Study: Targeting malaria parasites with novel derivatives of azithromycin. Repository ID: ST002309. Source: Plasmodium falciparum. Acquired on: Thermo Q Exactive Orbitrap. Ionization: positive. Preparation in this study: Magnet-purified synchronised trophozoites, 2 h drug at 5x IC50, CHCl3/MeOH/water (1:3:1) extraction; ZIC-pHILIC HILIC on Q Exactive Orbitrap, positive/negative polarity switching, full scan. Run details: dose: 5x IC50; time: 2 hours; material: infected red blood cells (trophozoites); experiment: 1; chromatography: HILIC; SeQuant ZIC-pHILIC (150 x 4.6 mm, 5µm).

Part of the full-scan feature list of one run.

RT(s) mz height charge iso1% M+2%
1050 132.065 2.7e4 - - -
1050 132.102 2.6e4 - - -
1051 261.037 1.2e5 - - -
1051 651.115 1.2e5 1 42 33
1051 236.168 4.0e4 - - -
1051 212.056 3.1e4 - - -
1051 392.287 3.0e4 - - -
1052 635.140 8.4e4 1 30 -
1052 298.993 5.8e4 - - -
1052 173.081 3.7e4 - - -
1052 453.448 3.3e4 - - -
1052 336.949 2.9e4 - - -
1052 430.887 2.6e4 - - -
1052 217.180 2.6e4 - - -
1052 787.045 2.5e4 - - -
1053 351.751 3.2e4 - - -
1053 241.155 2.9e4 - - -
1053 453.258 2.7e4 - - -
1054 302.899 3.5e4 - - -
1054 398.324 2.7e4 - - -
1055 283.019 2.8e4 - - -
1058 452.767 2.8e4 - - -
1058 142.086 2.8e4 - - -
1059 346.047 4.2e4 - - -
1059 205.118 3.3e4 - - -
1059 550.744 3.0e4 - - -
1059 218.860 2.6e4 - - -
1060 490.806 3.5e4 - - -
1060 648.719 3.0e4 - - -
1062 315.059 3.1e4 - - -
1065 277.103 4.8e4 - - -
1065 144.927 4.7e4 - - -
1065 215.129 3.1e4 - - -
1065 610.762 2.5e4 - - -
1067 301.043 9.5e4 - - -
1067 414.814 7.0e4 - - -
1067 256.899 6.7e4 - - -
1067 534.771 3.4e4 - - -
1068 263.087 9.7e4 - - -
1068 227.156 3.2e4 - - -
